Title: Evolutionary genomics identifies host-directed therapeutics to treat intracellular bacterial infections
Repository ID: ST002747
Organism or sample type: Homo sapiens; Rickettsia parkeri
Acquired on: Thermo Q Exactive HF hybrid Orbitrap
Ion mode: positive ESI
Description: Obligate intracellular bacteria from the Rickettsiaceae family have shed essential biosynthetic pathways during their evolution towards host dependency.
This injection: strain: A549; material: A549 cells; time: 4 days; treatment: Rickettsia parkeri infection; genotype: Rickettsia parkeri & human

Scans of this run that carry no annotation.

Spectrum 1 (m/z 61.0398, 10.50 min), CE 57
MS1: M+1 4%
56.8621 <2>; 61.0398 <100>

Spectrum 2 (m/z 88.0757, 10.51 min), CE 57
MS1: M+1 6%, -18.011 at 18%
70.0652 <36>; 88.0757 <100>

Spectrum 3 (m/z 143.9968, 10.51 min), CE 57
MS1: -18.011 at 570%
58.9076 <55>; 73.0285 <92>; 98.0603 <85>; 98.0968 <62>; 116.9715 <100>

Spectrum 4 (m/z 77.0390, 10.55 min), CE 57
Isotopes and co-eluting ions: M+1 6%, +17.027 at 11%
50.0155 <21>; 51.0232 <100>; 53.0388 <25>; 60.8819 <6>; 61.7861 <6>; 65.5955 <6>; 77.0387 <34>

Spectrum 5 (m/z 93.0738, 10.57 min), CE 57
52.5347 <97>; 61.7387 <79>; 89.9451 <100>

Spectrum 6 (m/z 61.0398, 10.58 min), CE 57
50.9349 <2>; 51.2550 <2>; 52.4592 <2>; 53.6733 <2>; 53.9526 <1>; 54.9838 <2>; 55.0277 <2>; 55.9877 <2>; 56.3190 <2>; 56.6518 <2>; 56.9018 <2>; 57.4610 <2>; 58.4994 <2>; 58.9989 <1>; 59.4475 <2>; 61.0398 <100>

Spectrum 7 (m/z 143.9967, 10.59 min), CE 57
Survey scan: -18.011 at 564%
53.9108 <59>; 62.0910 <75>; 73.0284 <68>; 98.0604 <100>; 98.0966 <90>; 116.9718 <79>

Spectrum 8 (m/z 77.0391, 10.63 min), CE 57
50.0153 <31>; 50.1219 <5>; 51.0232 <100>; 53.0387 <23>; 64.6134 <7>; 68.4562 <6>; 77.0385 <38>

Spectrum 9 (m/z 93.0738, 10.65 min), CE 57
52.9426 <72>; 54.9534 <100>; 61.9330 <79>; 62.0567 <69>; 62.0953 <85>; 64.0331 <76>; 69.9335 <72>; 70.9821 <79>; 75.0478 <79>; 81.9463 <80>; 82.8767 <72>; 86.0814 <91>; 93.0737 <88>

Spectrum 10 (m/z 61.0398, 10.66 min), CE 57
50.3516 <2>; 61.0398 <100>

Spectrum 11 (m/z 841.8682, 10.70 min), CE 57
631.3333 <27>; 752.4962 <18>; 779.9131 <20>; 784.3467 <18>; 794.4023 <100>; 795.1032 <16>; 795.4089 <37>; 803.2217 <29>; 808.9399 <19>; 824.7753 <20>; 838.1855 <18>

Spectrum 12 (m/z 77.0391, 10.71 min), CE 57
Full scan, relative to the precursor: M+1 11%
50.0154 <26>; 51.0232 <100>; 53.0389 <20>; 72.5627 <7>; 75.0840 <7>; 77.0387 <44>

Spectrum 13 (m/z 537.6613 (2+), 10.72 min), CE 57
97.0284 <92>; 98.9844 <14>; 162.0763 <16>; 170.9147 <17>; 188.9251 <41>; 209.3454 <13>; 250.8809 <43>; 268.8897 <37>; 286.0685 <32>; 312.8386 <15>; 330.8468 <100>; 348.8562 <25>; 407.8486 <73>; 425.8590 <54>; 447.1338 <23>; 550.3174 <14>; 627.2037 <26>; 998.1371 <14>

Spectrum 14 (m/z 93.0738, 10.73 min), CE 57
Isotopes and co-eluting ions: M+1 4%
52.0663 <95>; 89.9231 <100>

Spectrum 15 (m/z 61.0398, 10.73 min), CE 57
54.3881 <2>; 54.7041 <2>; 61.0398 <100>

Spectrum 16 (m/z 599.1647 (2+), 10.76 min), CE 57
86.0600 <34>; 96.0445 <30>; 97.0284 <23>; 98.9841 <33>; 109.0283 <40>; 124.0156 <32>; 136.0616 <37>; 152.0699 <26>; 162.0764 <100>; 179.4250 <27>; 268.0575 <28>; 286.0686 <79>; 447.1385 <32>; 487.6169 <44>; 509.1310 <51>; 571.1174 <28>; 732.1933 <50>; 896.8103 <23>

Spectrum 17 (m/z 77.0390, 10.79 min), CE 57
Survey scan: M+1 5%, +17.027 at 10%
50.0154 <27>; 50.7977 <5>; 51.0232 <100>; 53.0389 <18>; 67.8257 <6>; 77.0387 <37>

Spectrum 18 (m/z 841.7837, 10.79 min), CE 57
631.3344 <38>; 769.2003 <18>; 794.4051 <100>; 795.4027 <49>; 811.9240 <19>; 820.1298 <18>; 829.2442 <17>

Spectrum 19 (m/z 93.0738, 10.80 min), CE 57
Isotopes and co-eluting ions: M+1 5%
59.8058 <61>; 62.3101 <63>; 68.4878 <74>; 75.6157 <63>; 93.0736 <100>

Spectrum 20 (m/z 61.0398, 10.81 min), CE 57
54.9147 <2>; 61.0398 <100>

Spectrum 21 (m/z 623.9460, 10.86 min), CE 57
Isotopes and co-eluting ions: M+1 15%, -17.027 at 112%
98.9865 <18>; 136.0618 <100>; 370.7484 <16>; 494.3219 <18>; 560.9111 <32>; 578.9199 <20>

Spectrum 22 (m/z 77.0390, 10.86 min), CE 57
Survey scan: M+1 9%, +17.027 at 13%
50.0154 <23>; 51.0232 <100>; 53.0388 <20>; 53.5641 <5>; 58.6830 <5>; 67.1777 <5>; 77.0386 <33>

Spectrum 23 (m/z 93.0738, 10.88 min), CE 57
53.9948 <81>; 56.8874 <100>; 60.0294 <81>; 73.7607 <98>

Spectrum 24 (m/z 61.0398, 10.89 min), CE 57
61.0398 <100>

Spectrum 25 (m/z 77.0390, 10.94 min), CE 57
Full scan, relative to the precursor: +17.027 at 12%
50.0154 <22>; 51.0232 <100>; 52.6312 <5>; 53.0388 <19>; 77.0386 <36>

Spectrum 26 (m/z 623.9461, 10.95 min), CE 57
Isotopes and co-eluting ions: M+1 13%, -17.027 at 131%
76.9606 <14>; 136.0619 <100>; 152.0562 <17>; 153.2015 <14>; 560.9144 <25>; 578.9173 <18>

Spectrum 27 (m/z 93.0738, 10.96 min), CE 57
66.4357 <100>

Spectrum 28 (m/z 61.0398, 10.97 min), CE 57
54.2453 <2>; 61.0398 <100>

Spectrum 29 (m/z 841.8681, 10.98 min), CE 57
454.2350 <22>; 476.8372 <16>; 525.2621 <19>; 586.3986 <16>; 631.3382 <20>; 645.9661 <15>; 779.7266 <23>; 780.2172 <22>; 792.9207 <22>; 794.4000 <100>; 795.4034 <38>; 809.0222 <24>; 823.1069 <17>; 836.2748 <16>; 837.4413 <17>

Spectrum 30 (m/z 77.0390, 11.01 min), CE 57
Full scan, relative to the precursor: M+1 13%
50.0154 <26>; 51.0232 <100>; 53.0388 <23>; 58.6675 <5>; 60.9748 <5>; 77.0387 <33>

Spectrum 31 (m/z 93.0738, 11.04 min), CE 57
57.4458 <90>; 77.5484 <100>

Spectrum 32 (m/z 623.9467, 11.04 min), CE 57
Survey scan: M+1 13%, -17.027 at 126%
56.9461 <25>; 123.8318 <28>; 136.0620 <100>; 161.9002 <24>; 197.0747 <25>; 339.1068 <30>; 560.9131 <63>; 578.9225 <30>

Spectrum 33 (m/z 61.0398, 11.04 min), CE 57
53.6737 <2>; 58.8261 <2>; 61.0398 <100>

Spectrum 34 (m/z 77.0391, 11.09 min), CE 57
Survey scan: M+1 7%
50.0154 <28>; 51.0232 <100>; 53.0389 <20>; 55.1540 <4>; 60.9221 <4>; 65.4731 <4>; 71.0977 <4>; 77.0387 <28>

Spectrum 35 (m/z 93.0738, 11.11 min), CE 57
62.2282 <75>; 93.0741 <100>

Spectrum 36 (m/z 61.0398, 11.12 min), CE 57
52.0946 <1>; 54.1208 <2>; 55.1850 <2>; 61.0398 <100>

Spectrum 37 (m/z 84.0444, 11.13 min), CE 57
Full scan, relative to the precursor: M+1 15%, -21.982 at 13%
56.0497 <36>; 84.0445 <100>

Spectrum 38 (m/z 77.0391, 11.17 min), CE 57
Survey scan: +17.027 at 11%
50.0154 <23>; 51.0232 <100>; 53.0388 <21>; 77.0385 <43>

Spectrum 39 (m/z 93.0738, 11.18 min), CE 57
67.1188 <94>; 70.1094 <100>; 75.7833 <91>

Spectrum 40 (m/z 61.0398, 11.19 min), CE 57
61.0398 <100>

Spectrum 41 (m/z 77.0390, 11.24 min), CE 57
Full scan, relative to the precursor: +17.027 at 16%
50.0153 <22>; 51.0232 <100>; 53.0387 <25>; 58.9499 <4>; 67.7144 <4>; 69.2205 <4>; 77.0386 <42>

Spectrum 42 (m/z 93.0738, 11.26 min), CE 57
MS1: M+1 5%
51.9732 <95>; 61.6185 <96>; 61.8110 <100>; 66.7547 <95>; 86.2151 <93>; 93.0737 <98>

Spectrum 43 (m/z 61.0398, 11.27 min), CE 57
51.1643 <2>; 56.3288 <2>; 61.0398 <100>

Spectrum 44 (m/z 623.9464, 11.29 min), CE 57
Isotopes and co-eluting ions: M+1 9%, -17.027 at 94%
50.3541 <27>; 53.8155 <27>; 68.7961 <26>; 81.5249 <32>; 81.5302 <26>; 104.8957 <25>; 117.7508 <27>; 136.0621 <100>; 267.0358 <25>; 272.4689 <25>

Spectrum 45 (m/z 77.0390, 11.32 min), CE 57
50.0154 <20>; 50.5425 <4>; 51.0232 <100>; 53.0389 <18>; 53.2410 <4>; 77.0386 <31>

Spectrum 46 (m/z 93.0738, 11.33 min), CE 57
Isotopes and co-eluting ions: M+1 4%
62.2061 <99>; 67.3448 <100>

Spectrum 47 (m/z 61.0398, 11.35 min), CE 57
51.1590 <2>; 61.0398 <100>

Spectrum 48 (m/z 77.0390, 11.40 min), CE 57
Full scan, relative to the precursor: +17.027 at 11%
50.0153 <27>; 51.0232 <100>; 51.4383 <4>; 53.0389 <31>; 77.0386 <43>

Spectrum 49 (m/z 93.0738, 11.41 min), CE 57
53.0679 <99>; 83.1626 <100>

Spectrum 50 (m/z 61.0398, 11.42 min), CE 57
61.0398 <100>; 61.2834 <2>

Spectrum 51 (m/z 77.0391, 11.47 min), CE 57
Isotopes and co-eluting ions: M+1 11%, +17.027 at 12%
50.0153 <23>; 51.0232 <100>; 51.8560 <4>; 53.0364 <4>; 53.0387 <22>; 55.4076 <5>; 66.2704 <5>; 69.8847 <4>; 77.0386 <30>

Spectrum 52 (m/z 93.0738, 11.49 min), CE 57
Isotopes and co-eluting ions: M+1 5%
50.5561 <100>; 81.4624 <94>

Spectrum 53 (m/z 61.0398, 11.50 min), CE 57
50.7832 <1>; 51.0855 <1>; 51.2119 <1>; 51.9504 <1>; 53.2185 <1>; 53.6488 <1>; 54.3963 <1>; 57.7075 <1>; 59.0130 <1>; 59.1272 <1>; 61.0398 <100>

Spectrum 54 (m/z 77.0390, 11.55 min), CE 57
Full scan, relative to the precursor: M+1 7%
50.0154 <24>; 51.0232 <100>; 53.0388 <22>; 70.9242 <5>; 73.9144 <6>; 77.0386 <37>

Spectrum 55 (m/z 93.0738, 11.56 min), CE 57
51.9356 <99>; 53.4018 <92>; 62.2148 <100>; 68.4714 <90>

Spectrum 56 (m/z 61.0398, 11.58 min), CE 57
53.5707 <1>; 57.1223 <1>; 58.4871 <1>; 61.0398 <100>

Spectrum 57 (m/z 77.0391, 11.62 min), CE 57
50.0154 <23>; 51.0232 <100>; 53.0387 <21>; 60.3508 <3>; 74.0706 <4>; 77.0386 <37>

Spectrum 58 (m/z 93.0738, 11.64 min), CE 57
61.8922 <100>; 87.4156 <89>

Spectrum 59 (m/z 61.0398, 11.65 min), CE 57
57.2117 <2>; 61.0398 <100>

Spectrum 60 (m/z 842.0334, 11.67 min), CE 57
591.2817 <24>; 631.3367 <21>; 643.2062 <15>; 792.9356 <17>; 794.4056 <100>; 795.4070 <34>; 802.9008 <20>; 803.1378 <16>; 803.3251 <15>; 813.4323 <17>; 818.7473 <27>; 820.1383 <16>; 827.4678 <17>; 829.0443 <20>

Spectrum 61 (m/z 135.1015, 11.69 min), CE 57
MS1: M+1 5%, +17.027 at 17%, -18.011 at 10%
50.9415 <49>; 73.0651 <100>; 80.9353 <56>; 107.0491 <77>; 107.0606 <56>

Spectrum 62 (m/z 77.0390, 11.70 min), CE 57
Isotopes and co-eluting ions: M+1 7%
50.0155 <23>; 51.0232 <100>; 53.0389 <17>; 68.7370 <3>; 77.0386 <27>

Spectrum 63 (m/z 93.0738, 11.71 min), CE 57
56.7614 <87>; 70.7258 <87>; 71.8995 <100>

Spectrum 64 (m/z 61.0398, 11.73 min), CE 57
59.8585 <1>; 61.0398 <100>

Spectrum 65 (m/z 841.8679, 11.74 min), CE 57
428.2117 <12>; 525.2648 <12>; 628.2747 <13>; 631.3464 <13>; 778.0161 <26>; 779.6101 <12>; 794.4067 <100>; 795.4021 <33>; 796.4101 <17>; 816.9449 <12>; 827.3433 <30>; 837.8365 <13>; 839.4587 <15>

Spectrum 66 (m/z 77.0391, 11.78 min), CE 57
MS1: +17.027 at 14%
50.0153 <25>; 51.0232 <100>; 53.0388 <21>; 66.6799 <5>; 68.8849 <5>; 74.1083 <4>; 77.0385 <22>

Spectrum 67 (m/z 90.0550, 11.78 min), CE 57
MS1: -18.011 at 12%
72.0808 <100>

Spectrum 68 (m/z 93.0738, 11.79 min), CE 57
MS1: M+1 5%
51.9950 <92>; 54.7836 <100>; 69.0384 <81>

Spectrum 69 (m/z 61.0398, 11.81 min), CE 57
55.3620 <2>; 61.0398 <100>

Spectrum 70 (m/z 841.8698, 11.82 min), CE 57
407.1553 <17>; 631.3408 <27>; 777.0315 <18>; 794.4030 <100>; 795.4101 <56>; 827.2219 <21>; 829.1320 <25>; 832.5394 <17>; 838.4626 <19>

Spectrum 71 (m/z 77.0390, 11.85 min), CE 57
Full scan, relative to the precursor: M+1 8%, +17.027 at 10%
50.0154 <19>; 51.0232 <100>; 53.0388 <25>; 58.2495 <5>; 77.0386 <39>

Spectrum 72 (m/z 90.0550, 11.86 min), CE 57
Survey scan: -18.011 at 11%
72.0807 <100>

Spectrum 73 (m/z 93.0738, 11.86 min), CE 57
53.2664 <83>; 64.0185 <100>

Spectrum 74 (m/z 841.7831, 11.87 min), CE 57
407.1550 <25>; 454.2428 <23>; 631.3448 <26>; 778.8075 <17>; 779.5208 <19>; 785.7111 <21>; 792.5208 <17>; 794.4050 <100>; 795.3967 <47>; 817.4324 <19>; 835.8594 <24>; 841.7814 <34>
